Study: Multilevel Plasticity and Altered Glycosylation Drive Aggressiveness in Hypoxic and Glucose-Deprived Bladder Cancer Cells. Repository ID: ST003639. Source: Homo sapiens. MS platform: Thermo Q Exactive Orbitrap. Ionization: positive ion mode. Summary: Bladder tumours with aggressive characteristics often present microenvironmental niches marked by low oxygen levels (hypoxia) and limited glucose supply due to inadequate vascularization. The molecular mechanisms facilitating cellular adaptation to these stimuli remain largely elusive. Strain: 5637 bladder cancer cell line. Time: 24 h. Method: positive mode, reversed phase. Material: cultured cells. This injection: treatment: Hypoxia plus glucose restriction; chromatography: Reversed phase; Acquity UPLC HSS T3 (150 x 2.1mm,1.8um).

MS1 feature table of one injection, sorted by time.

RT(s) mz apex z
130 181.1587 6.3e4 -
131 135.9806 1.7e5 -
131 113.9326 1.6e5 -
131 77.9994 1.3e5 -
131 164.1151 6.9e4 -
131 140.1150 6.7e4 -
132 388.2541 2.1e5 -
132 144.1748 1.0e5 -
132 115.9682 6.8e4 -
134 136.0141 2.9e5 -
134 113.9583 2.4e5 -
134 137.0961 1.7e5 -
134 299.9130 1.7e5 -
134 223.1540 1.5e5 -
134 138.0913 1.1e5 -
134 154.9826 9.6e4 -
134 156.1383 7.7e4 -
135 223.0938 2.8e5 -
135 218.1387 1.8e5 -
135 239.0679 1.6e5 -
135 201.1123 7.8e4 -
135 143.0332 7.3e4 -
135 83.0498 6.8e4 -
136 98.5176 1.3e5 -
136 122.1043 9.8e4 -
136 84.0857 9.6e4 -
136 107.0734 8.9e4 -
136 162.1277 8.8e4 -
136 81.5253 7.5e4 -
136 102.0191 6.9e4 -
136 141.9520 6.4e4 -
137 120.0311 1.1e5 -
137 90.5312 8.2e4 -
137 202.1018 8.0e4 -
137 114.0984 7.9e4 -
137 249.1847 7.4e4 -
137 203.0590 7.0e4 -
137 125.9812 5.9e4 -
139 109.0111 6.7e4 -
140 90.0089 3.0e5 -
140 125.0599 2.6e5 -
140 124.0760 9.0e4 -
140 141.1273 7.6e4 -
140 125.9487 7.2e4 -
141 135.9789 2.2e5 -
141 193.1437 2.1e5 -
141 113.9313 2.0e5 -
141 219.1128 1.5e5 -
141 117.0912 8.3e4 -
141 83.0862 8.0e4 -
141 528.4985 7.9e4 -
141 154.9961 7.8e4 -
141 171.0917 7.8e4 -
141 81.5175 6.6e4 -
142 172.1120 2.9e5 -
142 169.0859 2.0e5 -
142 102.0074 7.4e4 -
142 115.9680 7.0e4 -
144 102.5360 3.2e5 -
144 139.1229 2.4e5 -
145 251.1253 2.2e5 -
145 229.1435 1.0e5 -
145 197.1538 7.1e4 -
145 113.9766 7.0e4 -
145 537.1654 6.8e4 -
147 217.0384 2.7e5 -
147 155.0004 1.8e5 -
147 105.0339 8.3e4 -
147 172.1695 8.3e4 -
147 183.1380 6.8e4 -
147 102.0192 6.2e4 -
147 160.0549 5.8e4 -
149 113.9963 2.2e5 -
149 114.9612 1.1e5 -
149 167.9820 8.7e4 -
149 162.9736 8.4e4 -
149 181.9796 6.1e4 -
150 136.0638 2.5e5 -
150 98.5386 7.6e4 -
150 233.0105 7.1e4 -
150 142.0039 7.1e4 -
150 180.0269 6.3e4 -
151 215.9933 2.2e5 -
151 136.0172 1.9e5 -
151 237.1696 1.2e5 -
151 143.0452 8.6e4 -
151 168.1244 7.6e4 -
152 83.0382 2.2e5 -
152 223.1539 1.7e5 -
152 98.5076 1.2e5 -
152 152.0706 8.3e4 -
152 90.5215 8.1e4 -
152 127.0469 7.7e4 -
152 190.9793 6.3e4 -
154 143.0294 1.8e5 -
154 125.9781 1.4e5 -
154 110.0137 1.3e5 -
154 182.9708 1.2e5 -
154 149.0130 9.5e4 -
154 114.0847 9.4e4 -
